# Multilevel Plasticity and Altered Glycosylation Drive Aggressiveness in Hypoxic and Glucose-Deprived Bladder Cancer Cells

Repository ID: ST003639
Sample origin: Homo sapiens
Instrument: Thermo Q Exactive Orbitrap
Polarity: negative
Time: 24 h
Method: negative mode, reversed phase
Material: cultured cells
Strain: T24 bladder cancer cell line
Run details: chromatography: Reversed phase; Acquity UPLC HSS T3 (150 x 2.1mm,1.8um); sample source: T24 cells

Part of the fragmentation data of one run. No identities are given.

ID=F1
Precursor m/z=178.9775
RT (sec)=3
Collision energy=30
      mass  INTENSITY
---------------------
    90.997      0.665
   103.919      0.031
   104.927      0.040
   134.987      1.000
   178.977      0.081
$$$$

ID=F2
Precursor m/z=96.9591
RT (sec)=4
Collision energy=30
      mass  INTENSITY
---------------------
    78.958      0.104
    79.956      0.049
    96.959      1.000
$$$$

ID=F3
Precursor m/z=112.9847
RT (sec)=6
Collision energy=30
      mass  INTENSITY
---------------------
    68.995      1.000
   112.985      0.030
$$$$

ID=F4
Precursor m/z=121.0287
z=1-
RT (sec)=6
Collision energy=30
      mass  INTENSITY
---------------------
    51.351      0.013
    56.382      0.014
    63.589      0.014
    93.033      0.039
   121.029      1.000
$$$$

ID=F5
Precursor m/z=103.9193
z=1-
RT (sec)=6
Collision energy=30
      mass  INTENSITY
---------------------
    53.111      0.019
    57.378      0.019
    70.381      0.026
    77.487      0.022
    84.410      0.023
    87.924      0.040
   103.919      1.000
$$$$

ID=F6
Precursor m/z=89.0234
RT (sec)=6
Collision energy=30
      mass  INTENSITY
---------------------
    50.132      0.024
    66.986      0.025
    89.023      1.000
$$$$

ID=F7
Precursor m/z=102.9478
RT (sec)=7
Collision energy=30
      mass  INTENSITY
---------------------
    59.013      0.238
    87.924      1.000
    96.121      0.156
$$$$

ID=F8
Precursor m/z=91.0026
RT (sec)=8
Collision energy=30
      mass  INTENSITY
---------------------
    59.677      0.793
    60.807      0.923
    66.283      0.847
    78.061      1.000
$$$$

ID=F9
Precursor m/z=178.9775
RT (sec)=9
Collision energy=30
      mass  INTENSITY
---------------------
    90.997      0.628
   104.927      0.029
   134.987      1.000
   178.977      0.106
$$$$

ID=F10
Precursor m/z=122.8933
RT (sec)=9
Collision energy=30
      mass  INTENSITY
---------------------
    57.043      0.075
    62.898      0.091
    78.997      1.000
    87.924      0.447
    94.992      0.417
    95.013      0.168
   122.894      0.721
$$$$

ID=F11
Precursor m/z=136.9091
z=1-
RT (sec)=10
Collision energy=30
      mass  INTENSITY
---------------------
    92.919      1.000
    93.034      0.204
   108.020      0.058
$$$$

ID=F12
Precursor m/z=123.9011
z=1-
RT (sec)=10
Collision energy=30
      mass  INTENSITY
---------------------
    72.977      0.072
    75.957      0.068
    78.997      0.131
    87.924      1.000
   105.935      0.480
   123.901      0.169
$$$$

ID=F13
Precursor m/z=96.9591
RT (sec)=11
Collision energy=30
      mass  INTENSITY
---------------------
    78.958      0.087
    79.956      0.051
    96.959      1.000
$$$$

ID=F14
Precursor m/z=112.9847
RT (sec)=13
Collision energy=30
      mass  INTENSITY
---------------------
    68.995      1.000
   112.985      0.033
$$$$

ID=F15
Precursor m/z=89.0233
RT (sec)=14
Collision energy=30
      mass  INTENSITY
---------------------
    50.377      0.025
    52.956      0.027
    58.513      0.027
    59.013      0.033
    65.391      0.028
    89.023      1.000
$$$$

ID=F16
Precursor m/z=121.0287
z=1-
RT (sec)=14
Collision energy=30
      mass  INTENSITY
---------------------
    64.950      0.016
    76.946      0.024
    93.033      0.033
   121.029      1.000
$$$$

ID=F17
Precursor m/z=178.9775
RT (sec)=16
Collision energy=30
      mass  INTENSITY
---------------------
    90.997      0.667
   104.927      0.031
   134.987      1.000
   178.977      0.111
$$$$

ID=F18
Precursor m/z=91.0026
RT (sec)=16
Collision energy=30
      mass  INTENSITY
---------------------
    64.008      1.000
    67.051      0.912
    72.812      0.798
$$$$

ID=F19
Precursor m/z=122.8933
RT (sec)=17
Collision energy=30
      mass  INTENSITY
---------------------
    54.969      0.100
    78.997      0.771
    87.924      0.262
    94.992      0.175
    95.013      0.285
   122.893      1.000
$$$$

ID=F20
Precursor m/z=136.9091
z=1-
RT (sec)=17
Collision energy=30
      mass  INTENSITY
---------------------
    62.035      0.034
    92.017      0.039
    92.919      1.000
    93.033      0.207
$$$$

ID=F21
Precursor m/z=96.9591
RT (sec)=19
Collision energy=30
      mass  INTENSITY
---------------------
    78.958      0.100
    79.956      0.051
    96.959      1.000
$$$$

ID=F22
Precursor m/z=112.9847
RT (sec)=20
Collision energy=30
      mass  INTENSITY
---------------------
    68.995      1.000
$$$$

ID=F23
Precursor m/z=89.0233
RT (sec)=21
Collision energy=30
      mass  INTENSITY
---------------------
    59.013      0.019
    71.013      0.033
    74.016      0.022
    89.023      1.000
$$$$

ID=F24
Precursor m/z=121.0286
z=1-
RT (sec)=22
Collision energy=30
      mass  INTENSITY
---------------------
    53.061      0.020
    60.988      0.020
    69.958      0.020
    93.033      0.047
   121.029      1.000
$$$$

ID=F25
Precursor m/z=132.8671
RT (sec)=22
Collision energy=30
      mass  INTENSITY
---------------------
    68.951      0.044
   124.101      0.062
   129.986      0.063
   132.867      1.000
$$$$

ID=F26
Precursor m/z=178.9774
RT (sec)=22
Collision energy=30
      mass  INTENSITY
---------------------
    90.997      0.746
   134.987      1.000
   178.978      0.102
$$$$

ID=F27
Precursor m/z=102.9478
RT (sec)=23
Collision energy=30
      mass  INTENSITY
---------------------
    57.033      0.166
    59.013      0.414
    87.924      1.000
$$$$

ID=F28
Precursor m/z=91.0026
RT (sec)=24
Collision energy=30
      mass  INTENSITY
---------------------
    53.056      0.780
    59.952      0.990
    64.234      1.000
    69.247      0.998
$$$$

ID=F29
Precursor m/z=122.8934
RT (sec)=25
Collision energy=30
      mass  INTENSITY
---------------------
    73.028      0.088
    78.997      0.780
    87.924      0.534
    94.992      0.235
    95.013      0.235
   102.909      0.100
   122.894      1.000
$$$$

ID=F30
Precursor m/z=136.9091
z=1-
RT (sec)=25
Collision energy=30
      mass  INTENSITY
---------------------
    92.919      1.000
    93.034      0.265
   108.021      0.069
$$$$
